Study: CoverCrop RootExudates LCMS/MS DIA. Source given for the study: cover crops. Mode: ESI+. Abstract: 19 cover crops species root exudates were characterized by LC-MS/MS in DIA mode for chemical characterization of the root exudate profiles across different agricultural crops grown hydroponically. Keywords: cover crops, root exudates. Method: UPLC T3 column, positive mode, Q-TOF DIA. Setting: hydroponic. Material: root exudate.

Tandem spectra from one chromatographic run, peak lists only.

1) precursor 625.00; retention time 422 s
491.2621[28]
488.2582[41]
429.1879[64]
335.2192[34]
331.2673[95]
330.2641[503]
298.2531[42]
296.2369[30]
286.2524[121]
284.2370[121]
282.2209[48]
280.2057[62]
279.0936[89]
278.1894[38]
274.2545[30]
272.2391[133]
271.2455[164]
270.2427[1000]
268.2059[72]
266.1912[67]
254.1902[47]
252.1751[66]
201.0464[79]
117.0740[42]
116.0708[633]
91.0552[31]
84.9598[96]
74.0600[25]

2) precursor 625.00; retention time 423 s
488.2569[36]
429.1882[84]
335.2179[30]
331.2673[93]
330.2640[502]
298.2537[44]
296.2374[28]
286.2527[112]
285.2399[29]
284.2366[123]
282.2212[50]
280.2055[57]
279.0941[86]
278.1897[44]
274.2521[29]
272.2387[130]
271.2460[169]
270.2426[1000]
268.2051[78]
266.1903[77]
254.1905[44]
252.1740[58]
201.0466[76]
117.0734[37]
116.0708[605]
91.0546[30]
84.9601[106]
74.0605[28]

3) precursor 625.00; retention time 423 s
429.1883[145]
359.1467[37]
357.2041[42]
335.2178[41]
331.2674[91]
330.2640[495]
298.2525[58]
296.2379[46]
286.2529[136]
284.2370[165]
282.2213[68]
280.2059[83]
279.0935[91]
278.1904[58]
274.2532[44]
272.2386[159]
271.2461[180]
270.2426[1000]
268.2067[106]
266.1902[98]
256.2062[38]
254.1906[59]
252.1750[63]
201.0472[90]
117.0727[43]
116.0711[618]
91.0546[42]
84.9601[121]

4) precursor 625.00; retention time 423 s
491.2646[60]
429.1886[275]
359.1462[67]
357.2041[110]
335.2202[61]
331.2669[96]
330.2640[502]
298.2531[104]
296.2374[77]
286.2534[224]
284.2374[240]
282.2218[108]
280.2071[125]
279.0940[168]
278.1906[88]
274.2516[75]
272.2379[235]
271.2452[167]
270.2422[1000]
268.2065[160]
266.1910[152]
256.2072[62]
254.1901[86]
252.1745[86]
248.1444[97]
201.0472[159]
116.0709[613]
84.9600[203]

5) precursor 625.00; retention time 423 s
430.1920[105]
429.1885[539]
359.1482[122]
357.2038[242]
335.2193[110]
330.2645[484]
298.2538[181]
296.2375[133]
286.2527[376]
284.2368[435]
282.2218[182]
280.2058[189]
279.0936[228]
278.1906[109]
274.2546[219]
272.2381[379]
271.2444[134]
270.2421[1000]
268.2065[239]
266.1908[260]
254.1904[121]
252.1748[122]
248.1441[233]
240.2326[302]
238.1598[112]
201.0473[226]
116.0708[555]
84.9598[324]

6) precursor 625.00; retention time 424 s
513.2778[140]
445.2690[162]
430.1921[162]
429.1877[734]
395.1680[137]
357.2039[354]
335.2195[140]
330.2639[276]
298.2519[186]
296.2367[170]
286.2530[466]
284.2366[543]
282.2220[227]
280.2057[217]
279.0940[325]
274.2541[340]
272.2375[451]
270.2395[614]
268.2060[288]
266.1901[304]
254.1903[177]
248.1436[349]
241.2363[170]
240.2325[1000]
238.1593[157]
201.0465[309]
116.0705[346]
84.9598[399]

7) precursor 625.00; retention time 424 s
445.2686[125]
430.1935[74]
429.1885[361]
395.1673[97]
357.2032[150]
335.2184[67]
330.2641[67]
298.2532[115]
296.2379[96]
286.2524[229]
284.2369[287]
282.2216[114]
280.2065[123]
279.0936[172]
274.2545[185]
272.2372[218]
270.2352[198]
268.2057[138]
266.1906[141]
254.1908[93]
252.1748[67]
248.1435[180]
241.2353[157]
240.2323[1000]
238.1594[106]
201.0463[153]
116.0705[84]
84.9596[197]

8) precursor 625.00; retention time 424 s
513.2753[49]
445.2691[92]
430.1920[43]
429.1884[191]
395.1669[77]
365.2763[87]
357.2045[76]
335.2180[47]
298.2537[70]
296.2376[56]
286.2528[153]
284.2368[167]
282.2212[76]
280.2050[75]
279.0936[108]
274.2542[123]
272.2372[144]
270.2264[79]
268.2063[93]
266.1905[88]
254.1900[62]
252.1737[49]
248.1434[105]
241.2357[163]
240.2323[1000]
238.1589[61]
201.0468[121]
84.9600[122]

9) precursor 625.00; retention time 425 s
513.2759[33]
445.2695[62]
429.1886[98]
395.1677[64]
365.2779[120]
357.2036[39]
335.2199[36]
307.2728[46]
298.2535[54]
296.2376[41]
286.2525[122]
284.2375[131]
282.2219[60]
280.2054[56]
279.0938[82]
274.2543[72]
272.2375[103]
270.2239[50]
268.2055[69]
266.1907[61]
254.1903[46]
252.1749[46]
248.1433[67]
241.2355[156]
240.2325[1000]
238.1591[52]
201.0469[82]
84.9599[98]

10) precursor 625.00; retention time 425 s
513.2755[38]
445.2685[51]
429.1883[55]
395.1671[59]
365.2769[134]
335.2174[32]
307.2721[37]
298.2528[54]
296.2368[39]
286.2529[125]
284.2372[134]
282.2219[60]
280.2057[56]
279.0936[90]
274.2536[56]
272.2370[99]
270.2224[46]
268.2062[65]
266.1903[69]
254.1907[46]
252.1747[44]
248.1439[43]
241.2357[157]
240.2324[1000]
238.1583[39]
201.0465[80]
95.0863[34]
84.9599[106]

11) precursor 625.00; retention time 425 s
513.2744[35]
510.2697[45]
429.1877[36]
395.1668[51]
365.2766[139]
335.2199[41]
333.2036[33]
307.2720[42]
298.2532[74]
296.2376[42]
286.2527[147]
284.2373[150]
282.2210[66]
280.2054[70]
279.0938[87]
274.2548[55]
272.2372[114]
270.2218[55]
268.2056[78]
266.1904[73]
254.1897[57]
252.1756[58]
241.2357[169]
240.2325[1000]
238.1590[43]
201.0466[79]
95.0860[35]
84.9597[113]

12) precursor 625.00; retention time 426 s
513.2767[62]
510.2710[82]
395.1672[55]
365.2773[155]
335.2193[57]
333.2034[46]
298.2524[95]
296.2373[53]
287.2564[44]
286.2527[219]
284.2369[190]
282.2209[79]
280.2061[98]
279.0936[123]
274.2539[76]
272.2376[153]
270.2227[88]
268.2061[108]
266.1907[110]
254.1908[70]
252.1746[78]
241.2354[156]
240.2326[1000]
238.1590[51]
222.1274[52]
201.0474[125]
91.0545[43]
84.9597[166]

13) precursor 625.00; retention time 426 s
513.2761[84]
510.2709[115]
365.2775[160]
343.1884[75]
335.2200[96]
333.2024[72]
298.2538[171]
296.2377[89]
286.2530[394]
284.2379[313]
282.2219[151]
280.2060[151]
279.0930[207]
274.2547[123]
272.2378[260]
270.2223[142]
268.2057[197]
266.1907[161]
256.2059[70]
254.1911[108]
252.1752[142]
241.2359[157]
240.2328[1000]
238.1588[76]
222.1281[114]
201.0469[184]
91.0550[93]
84.9598[264]

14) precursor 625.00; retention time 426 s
513.2738[155]
510.2717[171]
365.2771[168]
343.1876[181]
335.2184[204]
298.2531[328]
296.2367[168]
287.2562[167]
286.2529[838]
284.2368[589]
282.2218[286]
280.2058[267]
279.0928[418]
274.2539[236]
272.2375[508]
270.2227[256]
268.2057[369]
266.1903[337]
256.2053[154]
254.1916[200]
252.1739[230]
241.2357[144]
240.2323[1000]
238.1583[146]
222.1277[286]
201.0466[344]
91.0545[214]
84.9600[516]

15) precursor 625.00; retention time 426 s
513.2745[153]
429.1884[201]
343.1878[248]
335.2180[192]
333.2031[196]
298.2534[382]
296.2362[195]
287.2559[184]
286.2533[1000]
284.2371[654]
282.2213[322]
280.2054[310]
279.0940[501]
274.2519[245]
272.2369[514]
270.2220[293]
268.2052[380]
266.1904[314]
256.2055[175]
254.1889[197]
252.1744[256]
240.2320[529]
238.1578[192]
236.1440[170]
222.1270[437]
201.0465[426]
91.0543[331]
84.9598[626]

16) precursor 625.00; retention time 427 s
429.1882[345]
343.1871[268]
335.2193[216]
333.2029[180]
298.2528[368]
296.2374[198]
287.2567[215]
286.2533[1000]
284.2377[616]
282.2211[301]
280.2057[327]
279.0934[476]
274.2543[227]
272.2371[500]
270.2223[277]
268.2058[399]
266.1899[341]
254.1898[212]
252.1753[212]
250.1588[178]
240.2325[219]
238.1600[214]
236.1428[224]
223.1339[187]
222.1280[537]
201.0466[452]
91.0542[332]
84.9599[612]

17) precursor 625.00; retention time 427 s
429.1885[495]
343.1880[234]
335.2184[218]
333.2031[193]
298.2529[401]
296.2369[209]
287.2564[217]
286.2527[1000]
284.2378[590]
282.2213[284]
280.2058[323]
279.0937[449]
274.2533[188]
272.2368[481]
270.2216[259]
268.2069[373]
266.1895[255]
258.2216[215]
254.1906[195]
252.1735[204]
238.1583[181]
236.1430[301]
223.1333[170]
222.1273[585]
221.1191[208]
201.0464[414]
91.0545[343]
84.9600[568]

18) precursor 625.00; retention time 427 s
429.1884[635]
343.1895[182]
335.2198[226]
298.2523[412]
296.2375[186]
294.2202[175]
287.2563[200]
286.2532[1000]
284.2384[588]
282.2208[239]
280.2057[315]
279.0937[463]
274.2532[204]
272.2378[465]
270.2222[259]
268.2063[351]
266.1904[254]
258.2219[242]
254.1912[178]
252.1752[175]
250.1596[184]
238.1591[185]
236.1432[344]
222.1279[551]
221.1200[242]
201.0466[412]
91.0543[272]
84.9599[530]

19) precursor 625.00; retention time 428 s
429.1882[506]
411.1640[196]
335.2180[188]
333.2035[149]
298.2523[413]
296.2374[176]
288.2670[147]
287.2569[193]
286.2527[1000]
284.2368[536]
282.2220[222]
280.2049[293]
279.0931[460]
274.2549[224]
272.2371[408]
270.2210[252]
268.2057[341]
266.1898[221]
258.2212[226]
254.1905[159]
250.1583[203]
236.1430[374]
222.1281[489]
221.1201[224]
201.0462[446]
151.0323[185]
91.0543[238]
84.9597[508]

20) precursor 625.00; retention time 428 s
535.2878[177]
429.1874[403]
411.1615[177]
335.2196[195]
333.2025[166]
298.2525[420]
296.2372[171]
287.2555[173]
286.2527[1000]
284.2364[532]
282.2207[214]
280.2065[336]
279.0941[445]
274.2527[221]
272.2372[399]
270.2220[267]
268.2059[324]
266.1897[242]
258.2214[221]
254.1895[176]
252.1755[161]
250.1589[252]
236.1429[396]
222.1271[417]
221.1192[220]
201.0467[405]
91.0546[187]
84.9598[570]

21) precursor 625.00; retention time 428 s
535.2888[188]
429.1879[289]
335.2176[206]
333.2028[162]
298.2531[443]
296.2377[168]
287.2563[191]
286.2532[1000]
284.2371[534]
282.2212[227]
280.2058[300]
279.0933[444]
274.2535[243]
272.2371[408]
270.2219[264]
268.2059[370]
266.1905[292]
258.2215[199]
256.2625[177]
254.1911[174]
252.1741[163]
250.1588[253]
236.1431[314]
235.1331[177]
222.1265[331]
221.1198[197]
201.0467[434]
84.9598[576]

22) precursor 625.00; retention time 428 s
535.2903[178]
532.2833[214]
429.1884[175]
335.2204[196]
333.2033[176]
311.1460[201]
298.2526[433]
287.2563[187]
286.2529[1000]
284.2369[540]
282.2214[271]
280.2053[326]
279.0930[445]
274.2544[244]
272.2373[374]
270.2217[275]
268.2053[309]
266.1901[304]
256.2639[219]
254.1907[182]
252.1751[210]
250.1586[294]
236.1428[222]
235.1346[168]
222.1858[229]
222.1276[244]
201.0470[385]
84.9600[575]

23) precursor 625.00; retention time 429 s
535.2874[185]
532.2822[239]
425.1760[193]
395.1680[213]
335.2203[202]
333.2029[203]
311.1476[225]
298.2526[451]
296.2380[167]
287.2567[167]
286.2533[1000]
284.2376[502]
282.2217[257]
280.2058[306]
279.0943[510]
274.2552[267]
272.2368[333]
270.2221[210]
268.2055[294]
266.1900[256]
256.2638[235]
254.1911[228]
252.1739[210]
250.1591[271]
222.1856[247]
222.1273[192]
201.0464[402]
84.9597[517]

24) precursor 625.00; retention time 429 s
535.2891[152]
532.2850[212]
425.1761[242]
415.1740[157]
395.1676[266]
335.2198[190]
333.2032[180]
311.1464[214]
298.2525[415]
296.2374[193]
287.2563[211]
286.2527[1000]
284.2368[465]
282.2219[309]
280.2056[320]
279.0934[434]
274.2539[229]
272.2374[336]
270.2224[210]
268.2063[289]
266.1899[244]
256.2641[160]
254.1907[249]
252.1749[204]
250.1591[259]
222.1856[209]
201.0468[406]
84.9600[561]

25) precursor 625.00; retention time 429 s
535.2871[152]
532.2827[137]
425.1756[258]
415.1716[154]
395.1677[360]
335.2188[211]
333.2027[193]
311.1459[220]
298.2527[400]
296.2373[190]
288.2888[172]
287.2575[198]
286.2526[1000]
284.2370[455]
282.2220[271]
280.2057[355]
279.0930[453]
274.2520[218]
272.2372[308]
270.2215[210]
268.2064[326]
266.1902[237]
254.1900[309]
252.1747[202]
250.1590[284]
222.1855[266]
201.0464[443]
84.9596[545]

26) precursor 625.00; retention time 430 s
535.2861[142]
425.1770[229]
415.1732[165]
395.1670[413]
335.2198[198]
333.2044[207]
311.1453[148]
298.2526[408]
296.2372[189]
288.2874[232]
287.2561[179]
286.2530[1000]
284.2374[437]
282.2223[309]
280.2055[330]
279.0930[365]
274.2539[214]
272.2365[304]
270.2215[199]
268.2058[306]
266.1894[225]
254.1900[369]
252.1743[192]
250.1587[235]
222.1849[143]
201.0465[377]
91.0544[131]
84.9600[542]

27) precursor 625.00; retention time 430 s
535.2874[156]
425.1782[264]
415.1743[164]
395.1683[396]
347.2329[199]
335.2185[219]
333.2036[265]
311.1482[142]
298.2529[519]
296.2393[261]
288.2878[341]
287.2570[217]
286.2530[1000]
284.2369[495]
282.2222[306]
280.2058[344]
279.0935[444]
274.2541[226]
272.2379[344]
270.2228[248]
268.2062[368]
266.1903[256]
254.1902[402]
252.1751[218]
250.1591[219]
201.0466[406]
100.0764[169]
84.9599[595]

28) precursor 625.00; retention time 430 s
425.1774[240]
415.1745[160]
395.1665[326]
365.2436[225]
347.2334[369]
335.2198[260]
333.2040[231]
298.2529[623]
296.2379[238]
288.2904[363]
287.2564[205]
286.2532[1000]
284.2378[578]
282.2220[317]
280.2064[406]
279.0940[506]
274.2544[245]
272.2390[421]
271.1884[159]
270.2225[233]
268.2061[422]
266.1904[239]
254.1898[423]
252.1756[170]
250.1595[235]
201.0465[431]
100.0762[259]
84.9594[644]

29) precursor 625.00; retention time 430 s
425.1772[221]
395.1688[237]
365.2431[308]
347.2329[538]
335.2192[265]
333.2031[272]
329.2206[169]
298.2530[610]
296.2368[218]
288.2883[246]
287.2553[182]
286.2536[1000]
284.2372[565]
282.2208[311]
280.2059[370]
279.0934[503]
274.2530[238]
272.2384[406]
271.1877[207]
270.2215[264]
268.2068[462]
266.1899[228]
254.1910[360]
250.1593[212]
214.2528[182]
201.0469[500]
100.0758[309]
84.9599[648]

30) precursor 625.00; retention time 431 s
425.1773[168]
395.1697[181]
365.2429[326]
347.2323[492]
335.2196[250]
333.2031[222]
331.1514[207]
329.2216[186]
298.2524[614]
296.2373[230]
288.2896[173]
287.2573[188]
286.2531[1000]
284.2372[506]
282.2210[275]
280.2061[369]
279.0928[508]
274.2538[227]
272.2430[485]
271.1889[212]
270.2209[237]
268.2063[385]
266.1900[210]
254.1904[271]
214.2533[726]
201.0467[468]
100.0761[255]
84.9597[549]

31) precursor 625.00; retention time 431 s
365.2434[136]
347.2320[216]
335.2197[127]
333.2047[114]
331.1521[223]
329.2216[83]
298.2529[292]
296.2383[87]
287.2568[87]
286.2526[479]
284.2376[267]
282.2213[142]
280.2061[150]
279.0932[224]
274.2538[148]
272.2401[208]
271.1888[87]
270.2210[120]
268.2066[195]
266.1906[102]
254.1900[105]
250.1603[91]
236.1429[81]
215.2560[151]
214.2533[1000]
201.0473[221]
100.0763[113]
84.9598[287]

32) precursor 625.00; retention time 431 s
365.2436[50]
347.2324[72]
335.2195[57]
333.2045[59]
331.1521[269]
298.2536[154]
296.2384[51]
287.2567[56]
286.2534[279]
284.2372[126]
282.2226[78]
280.2065[80]
279.0941[135]
274.2539[62]
272.2396[98]
271.1882[52]
270.2214[59]
268.2068[91]
266.1906[53]
254.1906[52]
252.1746[46]
250.1601[51]
236.1436[46]
215.2568[168]
214.2533[1000]
201.0472[131]
100.0768[47]
84.9600[162]

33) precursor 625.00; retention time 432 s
554.2990[41]
415.1761[33]
353.1581[32]
347.2322[32]
335.2191[37]
333.2042[36]
332.1551[52]
331.1520[325]
298.2528[105]
296.2372[38]
287.2573[43]
286.2531[196]
284.2378[96]
282.2218[45]
280.2065[62]
279.0934[80]
274.2543[55]
272.2386[65]
271.1890[34]
270.2217[35]
268.2060[64]
266.1904[37]
254.1907[33]
250.1605[34]
215.2567[150]
214.2536[1000]
201.0467[68]
84.9599[109]

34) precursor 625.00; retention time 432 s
554.2954[34]
415.1750[29]
335.2175[34]
333.2021[36]
332.1559[83]
331.1518[452]
298.2531[98]
296.2376[44]
287.2579[44]
286.2531[206]
284.2366[82]
282.2218[45]
280.2057[61]
279.0934[74]
274.2532[47]
272.2380[58]
271.1877[35]
270.2217[40]
268.2060[58]
266.1905[47]
254.1915[36]
252.1750[28]
250.1589[28]
215.2563[155]
214.2532[1000]
201.0464[74]
105.0333[35]
84.9598[109]

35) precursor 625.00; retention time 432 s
554.2961[34]
359.2189[35]
335.2191[40]
333.2035[36]
332.1562[106]
331.1521[642]
298.2527[116]
296.2375[49]
287.2567[45]
286.2535[232]
284.2379[93]
282.2231[52]
280.2063[63]
279.0932[91]
274.2549[64]
272.2377[65]
271.1888[39]
270.2211[39]
268.2061[59]
266.1905[58]
254.1903[34]
252.1758[37]
215.2565[155]
214.2535[1000]
201.0474[88]
105.0339[45]
84.9599[117]
77.0394[33]

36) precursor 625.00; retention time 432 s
425.1782[49]
359.2208[73]
335.2202[49]
332.1552[158]
331.1518[896]
298.2524[181]
296.2378[71]
287.2577[68]
286.2530[308]
284.2374[120]
282.2212[63]
280.2065[94]
279.0934[126]
274.2542[78]
272.2377[86]
271.1891[46]
270.2216[63]
268.2068[70]
266.1910[83]
254.1907[54]
252.1742[43]
215.2567[151]
214.2533[1000]
201.0465[127]
147.0813[54]
105.0340[69]
84.9598[162]
77.0388[47]

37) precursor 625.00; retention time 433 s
425.1776[82]
359.2196[100]
335.2195[64]
333.2024[65]
332.1551[175]
331.1518[1000]
300.2681[61]
299.2569[63]
298.2536[289]
296.2375[95]
287.2574[89]
286.2528[428]
284.2371[162]
282.2221[86]
280.2064[120]
279.0940[169]
274.2524[88]
272.2379[122]
270.2211[65]
268.2055[93]
266.1908[101]
256.2063[75]
254.1904[81]
215.2567[117]
214.2532[830]
201.0464[162]
105.0336[86]
84.9599[228]

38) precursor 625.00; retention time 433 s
425.1783[122]
359.2197[132]
335.2190[94]
333.2035[102]
332.1548[167]
331.1519[1000]
300.2684[88]
299.2558[89]
298.2529[435]
296.2382[104]
287.2568[115]
286.2531[567]
284.2372[213]
282.2219[110]
280.2061[175]
279.0939[273]
274.2549[127]
272.2369[143]
270.2227[111]
268.2060[142]
266.1902[137]
256.2066[104]
254.1909[147]
215.2567[107]
214.2536[725]
201.0473[243]
105.0338[85]
84.9603[318]

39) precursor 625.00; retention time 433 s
425.1795[177]
359.2195[151]
335.2194[165]
333.2032[139]
332.1544[150]
331.1519[979]
300.2674[173]
299.1824[140]
298.2534[731]
296.2386[157]
287.2566[178]
286.2534[1000]
284.2373[323]
282.2221[188]
280.2059[319]
279.0936[393]
274.2539[182]
272.2379[254]
270.2214[187]
268.2059[262]
266.1904[205]
263.1992[223]
256.2073[172]
254.1913[285]
214.2532[650]
201.0469[360]
91.0546[148]
84.9603[480]

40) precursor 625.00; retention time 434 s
425.1784[163]
335.2192[161]
333.2040[144]
331.1518[521]
300.2678[142]
299.1823[389]
298.2530[750]
296.2367[135]
287.2562[166]
286.2532[1000]
284.2370[379]
282.2213[225]
280.2065[334]
279.0941[410]
274.2533[227]
272.2374[232]
270.2213[176]
268.2058[277]
266.1906[228]
263.1984[324]
256.2073[166]
254.1908[356]
254.1002[133]
214.2533[400]
201.0468[409]
105.0699[146]
91.0548[202]
84.9599[536]

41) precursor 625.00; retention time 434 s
335.2184[152]
331.1531[232]
300.2678[162]
299.1828[855]
298.2533[621]
296.2377[165]
287.2575[211]
286.2529[1000]
284.2372[394]
282.2217[219]
280.2055[373]
279.0934[467]
274.2542[219]
272.2383[222]
270.2213[209]
268.2059[310]
266.1908[219]
263.1982[344]
256.2057[167]
254.1905[430]
236.1441[149]
228.1391[189]
214.2540[273]
201.0467[437]
105.0705[151]
93.0699[149]
91.0549[214]
84.9601[573]

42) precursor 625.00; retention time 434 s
395.1689[104]
335.2199[109]
333.2028[101]
300.2679[95]
300.1866[158]
299.1833[1000]
298.2531[381]
287.2561[107]
286.2531[652]
284.2367[244]
282.2207[155]
280.2059[246]
279.0940[333]
274.2538[171]
272.2375[131]
270.2213[109]
268.2062[194]
266.1905[153]
263.1979[208]
254.1902[298]
236.1435[121]
228.2691[246]
228.1387[153]
214.2545[123]
201.0466[305]
172.1699[116]
91.0541[130]
84.9598[362]

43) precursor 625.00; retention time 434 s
491.2385[91]
335.2198[91]
300.2691[75]
300.1866[162]
299.1831[1000]
298.2532[240]
287.2565[92]
286.2532[448]
284.2366[162]
282.2220[116]
280.2057[149]
279.0938[197]
274.2546[127]
272.2370[101]
270.2220[86]
268.2065[154]
266.1909[124]
263.1991[108]
256.2054[80]
254.1905[214]
236.1431[101]
229.2724[104]
228.2690[628]
228.1387[100]
201.0463[186]
172.1698[170]
91.0547[83]
84.9601[252]

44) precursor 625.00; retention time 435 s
491.2380[76]
335.2198[60]
333.2032[48]
300.2680[52]
300.1867[114]
299.1831[779]
298.2531[171]
287.2556[63]
286.2531[301]
284.2379[112]
282.2220[66]
280.2066[102]
279.0936[131]
274.2531[85]
272.2372[60]
270.2225[63]
268.2061[80]
266.1904[66]
256.2052[48]
254.1901[127]
236.1436[58]
229.2726[172]
228.2688[1000]
228.1383[60]
201.0465[135]
172.1698[195]
91.0543[52]
84.9602[167]

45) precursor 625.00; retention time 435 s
491.2385[39]
335.2199[34]
333.2029[28]
300.2686[28]
300.1865[61]
299.1834[438]
298.2534[90]
288.2682[31]
287.2572[32]
286.2530[167]
284.2373[61]
282.2223[46]
280.2055[47]
279.0942[72]
274.2544[51]
272.2369[34]
270.2222[32]
268.2071[39]
266.1903[41]
254.1908[81]
236.1439[41]
229.2730[161]
228.2691[1000]
228.1399[33]
201.0462[74]
172.1703[147]
88.0757[35]
84.9601[95]

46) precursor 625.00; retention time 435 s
335.2196[23]
300.2695[27]
300.1867[39]
299.1830[268]
298.2528[74]
288.2690[25]
287.2564[24]
286.2531[129]
284.2373[44]
282.2230[29]
280.2061[34]
279.0940[55]
274.2527[30]
272.2372[24]
270.2227[26]
268.2064[32]
266.1906[35]
254.1900[64]
242.2850[24]
236.1436[37]
230.2484[28]
229.2725[174]
228.2690[1000]
201.0475[60]
172.1701[125]
102.0918[23]
88.0761[30]
84.9598[71]

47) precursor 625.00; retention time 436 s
335.2200[26]
333.2036[23]
300.2686[30]
300.1869[26]
299.1832[167]
298.2534[75]
288.2694[23]
287.2560[24]
286.2529[119]
284.2363[47]
282.2219[32]
280.2061[35]
279.0937[52]
274.2532[28]
272.2373[23]
268.2059[29]
266.1911[32]
262.1586[20]
254.1907[75]
242.2849[58]
236.1435[46]
230.2500[55]
229.2731[169]
228.2691[1000]
222.1275[21]
201.0467[47]
172.1701[104]
84.9602[69]

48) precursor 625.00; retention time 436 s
335.2183[28]
333.2047[31]
300.2679[41]
299.1831[126]
298.2529[92]
287.2555[28]
286.2526[135]
284.2369[56]
282.2219[36]
280.2059[41]
279.0935[59]
274.2543[34]
272.2370[32]
270.2219[28]
268.2057[31]
266.1902[41]
262.1590[26]
254.1904[85]
242.2849[124]
236.1437[66]
230.2493[78]
229.2730[176]
228.2690[1000]
222.1282[27]
221.1188[28]
201.0465[59]
172.1695[96]
84.9599[81]

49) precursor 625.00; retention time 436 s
431.2618[44]
333.2037[41]
300.2682[57]
299.1832[77]
298.2527[122]
296.2369[37]
287.2565[37]
286.2531[197]
284.2359[78]
282.2214[49]
280.2064[63]
279.0938[80]
274.2537[41]
272.2364[39]
268.2060[53]
266.1902[66]
254.1905[99]
242.2849[230]
236.1435[107]
230.2484[102]
229.2720[165]
228.2686[1000]
222.1285[36]
221.1202[39]
219.1879[71]
201.0472[81]
172.1694[81]
84.9598[112]

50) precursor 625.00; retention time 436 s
431.2610[81]
335.2172[59]
333.2044[62]
300.2688[73]
298.2531[207]
287.2569[58]
286.2533[291]
284.2363[121]
282.2213[76]
280.2061[99]
279.0933[126]
274.2530[72]
272.2373[64]
270.2216[58]
268.2054[79]
266.1899[95]
254.1909[129]
242.2845[347]
236.1432[160]
230.2487[130]
229.2720[159]
228.2689[1000]
222.1286[62]
221.1203[71]
219.1875[190]
201.0462[134]
172.1692[69]
84.9602[177]

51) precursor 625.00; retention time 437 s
431.2609[155]
335.2204[85]
333.2023[101]
300.2683[109]
298.2536[387]
287.2568[96]
286.2529[505]
284.2366[202]
282.2226[134]
280.2065[167]
279.0938[254]
274.2542[124]
272.2381[92]
270.2215[100]
268.2061[124]
266.1901[210]
254.1911[168]
242.2850[483]
238.1588[88]
236.1435[263]
230.2486[154]
229.2724[147]
228.2691[1000]
222.1265[87]
221.1194[114]
219.1878[536]
201.0465[239]
84.9600[306]
